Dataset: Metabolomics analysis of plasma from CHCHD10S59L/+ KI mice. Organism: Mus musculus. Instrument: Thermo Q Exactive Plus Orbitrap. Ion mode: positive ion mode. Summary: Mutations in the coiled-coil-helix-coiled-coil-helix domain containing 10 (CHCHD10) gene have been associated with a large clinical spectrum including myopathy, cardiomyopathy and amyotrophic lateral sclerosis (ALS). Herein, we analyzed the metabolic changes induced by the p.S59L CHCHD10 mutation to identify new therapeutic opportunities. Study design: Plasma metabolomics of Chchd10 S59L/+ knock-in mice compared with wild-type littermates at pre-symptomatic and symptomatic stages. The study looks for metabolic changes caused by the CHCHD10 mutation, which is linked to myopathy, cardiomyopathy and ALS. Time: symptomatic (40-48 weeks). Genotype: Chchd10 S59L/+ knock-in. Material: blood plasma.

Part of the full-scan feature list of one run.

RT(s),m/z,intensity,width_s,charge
75,373.202,1.2e6,3,-
75,356.317,1.1e6,2,-
75,112.076,1.1e6,3,-
75,205.196,7.6e5,2,-
75,97.065,2.5e6,3,-
75,193.123,2.4e6,3,-
75,126.100,2.0e6,2,-
75,351.254,1.9e6,3,-
75,312.290,1.8e6,2,-
75,224.202,1.5e6,5,-
75,238.217,8.3e5,6,-
75,127.112,2.3e6,4,-
75,320.257,2.3e6,3,-
75,72.285,1.2e6,1,-
75,69.069,1.2e6,5,-
75,300.254,1.1e6,2,-
75,684.461,1.1e6,2,-
75,71.085,9.9e5,6,-
75,121.065,8.1e5,11,-
75,235.091,2.5e6,3,-
75,71.086,2.0e6,5,-
75,141.128,1.7e6,5,-
75,502.331,1.6e6,1,-
75,336.312,1.5e6,3,-
75,300.290,1.3e6,4,-
75,322.275,1.3e6,3,-
75,189.164,7.9e5,5,-
76,591.511,2.3e6,2,-
76,253.253,2.3e6,3,-
76,160.134,1.5e6,4,-
76,682.446,1.4e6,2,-
76,247.206,1.2e6,5,-
76,96.090,1.1e6,4,-
76,408.370,1.8e6,3,-
76,177.164,1.6e6,8,-
76,219.211,1.5e6,4,-
76,340.286,8.2e5,4,-
76,81.069,6.7e5,2,-
76,294.128,2.4e6,3,-
76,244.215,1.3e6,1,-
76,593.527,1.2e6,3,-
76,151.097,1.1e6,2,-
76,353.106,9.3e5,2,-
76,369.264,7.5e5,2,-
76,267.160,6.8e5,5,-
76,199.189,6.4e5,5,-
76,265.217,2.0e6,3,-
76,319.285,1.9e6,3,-
76,207.058,1.7e6,3,-
76,146.060,1.7e6,4,-
76,512.417,1.6e6,2,-
76,609.522,1.2e6,2,-
76,316.225,1.0e6,3,-
76,334.215,9.7e5,2,-
76,338.270,9.7e5,5,-
76,342.265,9.3e5,3,-
76,572.353,8.9e5,2,-
76,517.320,7.5e5,3,-
76,308.259,7.2e5,3,-
76,314.261,6.8e5,1,-
76,371.187,6.8e5,5,-
77,247.101,2.5e6,3,-
77,291.254,2.2e6,2,-
77,249.106,1.5e6,5,-
77,271.228,1.4e6,2,-
77,151.148,1.4e6,7,-
77,264.234,1.0e6,2,-
77,327.302,9.8e5,2,-
77,391.343,9.6e5,2,-
77,354.265,8.3e5,3,-
77,99.081,7.9e5,10,-
77,392.181,6.3e5,4,-
77,440.229,5.6e5,5,-
77,382.333,5.2e5,1,-
77,607.506,1.2e6,4,-
77,306.243,1.0e6,4,-
77,266.249,9.8e5,5,-
77,378.162,9.4e5,2,-
77,605.490,8.1e5,3,-
77,225.222,6.2e5,2,-
77,209.191,6.1e5,1,-
77,252.079,1.7e6,3,-
77,348.151,7.6e5,2,-
77,308.280,6.4e5,2,-
78,328.286,1.2e6,5,-
78,258.207,9.7e5,3,-
78,116.053,6.8e5,2,-
78,268.264,2.3e6,3,-
78,251.103,2.3e6,2,-
78,191.180,2.1e6,2,-
78,253.217,2.0e6,4,-
78,343.333,1.9e6,4,1
78,332.221,1.9e6,4,-
78,298.238,1.9e6,3,-
78,272.259,1.6e6,5,-
78,354.301,1.6e6,2,-
78,236.202,1.4e6,2,-
78,172.170,1.1e6,2,-
78,307.239,1.1e6,2,-
78,356.300,8.7e5,3,-
78,639.496,8.1e5,2,-
78,351.218,7.9e5,4,-
78,269.231,7.6e5,2,-
78,235.206,7.5e5,3,-
78,125.016,7.1e5,4,-
78,608.509,7.1e5,3,-
78,187.149,6.3e5,2,-
78,356.244,5.0e5,2,-
78,268.191,2.3e6,3,-
78,256.228,2.2e6,2,-
78,251.139,1.7e6,2,-
78,478.199,1.5e6,3,1
78,219.175,1.4e6,4,-
78,433.380,1.3e6,3,-
78,291.157,1.2e6,2,-
78,144.983,1.1e6,3,-
78,324.135,1.1e6,3,-
78,291.217,1.1e6,3,-
78,480.279,1.0e6,3,-
78,209.073,1.0e6,1,-
78,205.159,9.7e5,3,-
78,340.249,9.6e5,3,-
78,252.233,9.5e5,4,-
78,329.187,8.9e5,3,-
78,207.175,8.3e5,5,-
78,621.486,7.1e5,4,-
78,359.255,6.5e5,3,-
78,624.504,5.8e5,3,-
78,424.235,5.8e5,5,-
78,122.105,4.2e5,2,-
78,223.170,2.6e6,3,-
78,161.133,2.3e6,6,-
78,285.124,1.6e6,3,-
78,207.123,1.2e6,3,-
78,480.427,1.0e6,2,-
78,324.254,9.7e5,4,-
78,237.124,9.3e5,3,-
78,355.212,8.2e5,2,-
78,158.154,7.7e5,5,-
78,282.207,6.7e5,4,-
78,151.076,5.3e5,5,-
78,283.203,5.2e5,3,-
79,391.179,2.4e6,3,-
79,280.228,2.1e6,4,-
79,284.223,1.8e6,4,-
79,344.244,1.8e6,5,-
79,274.181,1.6e6,2,-
79,217.155,1.5e6,2,-
79,498.290,1.3e6,4,-
79,169.086,1.1e6,3,-
79,274.217,1.0e6,5,-
79,272.223,8.0e5,3,-
79,222.186,6.2e5,3,-
79,266.176,6.2e5,6,-
79,225.186,5.8e5,1,-
79,184.986,4.8e5,4,-
79,358.260,4.6e5,3,-
79,225.113,4.4e5,4,-
79,229.181,4.1e5,1,-
79,259.206,2.6e6,3,1
79,210.186,1.7e6,4,-
79,359.328,1.6e6,3,-
79,266.212,1.3e6,4,-
79,623.502,1.2e6,3,-
79,302.176,1.1e6,2,-
79,421.380,1.0e6,2,-
79,313.192,9.1e5,2,-
79,511.412,8.8e5,2,-
79,74.097,8.2e5,6,-
79,625.517,6.9e5,3,-
79,221.154,6.5e5,5,-
79,263.201,6.4e5,4,-
79,223.989,5.8e5,5,-
79,219.139,5.2e5,5,-
79,338.234,4.4e5,5,-
79,307.191,3.6e5,2,-
79,334.236,2.3e6,4,-
79,347.223,1.5e6,2,-
79,290.176,1.2e6,2,-
79,185.118,1.1e6,4,-
79,466.411,8.4e5,3,-
79,373.307,7.1e5,4,-
79,146.981,5.4e5,2,-
79,194.154,5.2e5,3,-
79,149.024,5.1e5,5,-
79,421.354,2.2e6,3,-
79,185.165,1.9e6,3,-
79,242.176,1.8e6,4,-
79,390.222,1.7e6,2,-
79,278.095,1.6e6,2,-
79,227.140,1.4e6,2,-
79,177.128,1.4e6,7,-
79,197.154,1.3e6,3,-
79,342.229,9.6e5,4,-
79,249.222,8.8e5,6,-
79,243.088,6.2e5,2,-
79,186.113,6.2e5,2,-
79,231.211,6.2e5,3,-
79,260.165,5.0e5,1,-
79,540.236,4.9e5,3,-
79,273.186,4.0e5,2,-
80,324.218,2.7e6,5,1
80,179.144,2.3e6,3,-
80,159.117,1.7e6,9,-
80,208.170,1.5e6,2,-
80,443.336,9.5e5,2,-
80,423.396,8.1e5,2,-
80,181.159,7.9e5,3,-
80,322.239,7.8e5,3,-
80,238.181,7.7e5,4,-
80,178.100,7.4e5,2,-
80,451.391,6.9e5,3,-
80,307.210,6.1e5,3,-
80,111.045,5.8e5,2,-
80,264.160,5.8e5,3,-
80,136.112,5.8e5,4,-
80,249.186,5.6e5,3,-
80,267.196,5.4e5,2,-
80,309.218,5.3e5,3,-
80,241.195,5.2e5,2,-
80,141.959,4.8e5,4,-
80,149.060,3.9e5,2,-
80,320.187,3.8e5,2,-
80,306.171,3.8e5,2,-
80,157.123,3.8e5,3,-
80,235.134,3.7e5,3,-
80,180.175,2.7e6,2,-
80,251.086,1.5e6,3,-
80,336.252,1.3e6,5,-
80,224.165,9.6e5,3,-
80,207.139,6.3e5,3,-
80,139.988,5.5e5,4,-
80,516.391,5.4e5,1,-
80,280.092,4.7e5,2,-
80,335.240,4.4e5,2,-
80,248.165,3.9e5,2,-
80,509.396,3.7e5,2,-
80,407.338,1.4e6,2,-
80,552.485,1.2e6,2,-
80,230.176,1.1e6,3,-
80,166.087,1.1e6,7,-
80,275.180,8.3e5,4,-
80,350.232,6.1e5,4,-
80,252.160,5.9e5,3,-
80,188.071,5.8e5,3,-
80,381.222,4.7e5,2,-
80,130.123,3.8e5,1,-
80,201.106,2.2e6,2,-
80,256.191,1.8e6,4,-
80,268.074,1.3e6,2,-
80,236.084,1.1e6,3,-
80,177.047,9.9e5,2,-
80,182.986,9.9e5,5,-
80,201.160,8.2e5,2,-
80,222.150,7.3e5,3,-
80,201.149,7.2e5,2,-
80,348.216,5.9e5,3,-
80,252.196,5.2e5,4,-
80,286.166,4.8e5,2,-
80,371.292,4.6e5,3,-
80,295.203,4.5e5,3,-
80,184.080,4.1e5,1,-
80,301.156,4.1e5,2,-
81,306.207,2.5e6,4,-
81,183.150,2.3e6,2,-
81,357.174,2.2e6,2,1
81,85.066,1.8e6,4,-
81,231.106,1.8e6,2,-
81,499.376,1.5e6,2,-
81,305.187,1.1e6,3,-
81,453.407,7.4e5,2,-
81,507.330,6.9e5,2,-
81,223.134,5.4e5,3,-
81,562.327,5.4e5,1,-
81,270.071,5.0e5,1,-
81,177.092,4.0e5,2,-
81,282.171,3.8e5,3,-
81,138.128,2.3e6,2,-
81,123.081,2.1e6,14,-
81,301.119,1.4e6,3,-
81,197.118,6.6e5,3,-
81,166.123,6.6e5,3,-
81,136.076,5.6e5,3,-
81,298.166,4.3e5,2,-
81,345.182,4.2e5,1,-
81,437.375,2.7e6,2,-
81,151.112,2.2e6,8,-
81,145.102,2.2e6,3,-
81,214.144,1.8e6,5,-
81,209.118,1.7e6,3,-
81,258.171,1.5e6,2,-
81,467.386,1.4e6,3,-
81,203.128,1.2e6,2,-
81,164.144,1.2e6,2,-
81,187.133,1.0e6,2,-
81,524.454,9.9e5,2,-
81,179.107,9.8e5,5,-
81,321.218,9.6e5,6,-
81,229.144,9.0e5,4,-
81,242.139,7.1e5,6,-
81,379.179,6.9e5,2,-
81,256.155,6.8e5,3,-
81,461.373,5.8e5,1,-
81,355.224,5.6e5,2,-
81,192.139,5.3e5,2,-
81,176.107,5.2e5,2,-
81,281.187,4.6e5,3,-
81,157.102,4.6e5,5,-
81,309.182,3.9e5,1,-
82,496.422,2.5e6,2,1
82,168.139,2.4e6,2,-
82,250.142,1.9e6,2,-
82,211.133,1.1e6,2,-
82,199.133,1.1e6,2,-
82,180.139,1.1e6,2,-
82,353.317,1.0e6,2,-
82,220.131,1.0e6,1,-
82,240.160,9.2e5,2,-
82,483.381,8.6e5,3,-
82,271.202,7.6e5,1,-
82,586.379,6.0e5,2,-
82,310.202,4.7e5,3,-
82,150.128,3.8e5,2,-
82,130.066,3.6e5,1,-
82,196.134,2.6e6,3,-
82,191.107,1.5e6,5,-
82,465.370,1.2e6,3,1
82,224.186,9.9e5,2,-
82,169.134,8.6e5,2,-
82,238.144,7.2e5,6,-
82,200.129,6.8e5,7,-
82,487.362,4.8e5,2,-
82,425.375,1.8e6,2,1
82,194.116,1.7e6,2,-
82,151.097,6.7e5,2,-
82,216.196,2.1e6,2,-
82,330.247,1.3e6,2,-
82,435.359,7.7e5,4,-
82,279.171,6.4e5,4,-
83,71.050,2.0e6,2,-
83,212.092,1.4e6,2,-
83,409.344,1.3e6,3,-
83,673.500,1.2e6,3,-
83,361.140,1.2e6,3,-
83,481.365,1.1e6,3,-
83,644.476,9.0e5,3,-
83,557.080,7.9e5,3,-
83,718.529,7.9e5,2,-
83,725.538,7.1e5,2,-
83,394.224,6.8e5,1,-
83,812.097,6.3e5,2,-
83,83.050,6.3e5,3,-
83,497.360,5.8e5,3,-
83,395.328,5.8e5,2,-
83,455.385,5.5e5,2,-
83,683.501,5.4e5,3,-
83,82.066,5.3e5,2,-
83,289.065,5.1e5,1,-
83,106.066,4.6e5,2,-
83,369.276,1.9e6,4,-
83,395.292,1.7e6,2,-
83,581.433,1.1e6,3,-
83,379.297,1.0e6,2,-
83,451.354,1.0e6,3,-
83,356.255,9.9e5,2,-
83,65.039,9.6e5,2,-
83,467.349,9.3e5,2,-
83,696.015,9.3e5,3,2
83,212.129,8.8e5,5,-
83,73.066,8.4e5,3,-
83,649.144,8.4e5,3,3
83,224.129,8.1e5,6,-
83,561.751,7.7e5,3,-
83,140.107,6.3e5,5,-
83,479.349,5.8e5,2,-
83,453.370,2.7e6,3,1
83,280.228,2.6e6,2,-
83,330.265,2.6e6,4,1
83,397.308,2.0e6,2,-
83,159.102,1.7e6,4,-
83,753.556,1.7e6,3,2
83,688.505,1.7e6,2,2
83,584.475,1.6e6,2,1
83,373.275,1.5e6,2,-
83,634.453,1.4e6,2,-
83,659.484,1.4e6,3,2
83,797.582,1.3e6,3,2
83,189.113,1.3e6,2,-
83,782.578,1.3e6,2,2
83,681.497,1.2e6,3,2
83,601.442,1.1e6,2,-
83,610.784,1.1e6,3,-
83,322.250,9.9e5,3,-
83,628.501,9.6e5,2,-
83,463.354,8.9e5,4,-
83,504.269,7.9e5,2,-
83,285.255,7.6e5,3,-
83,113.097,7.5e5,3,-
83,132.081,7.4e5,3,-
83,439.354,7.2e5,2,-
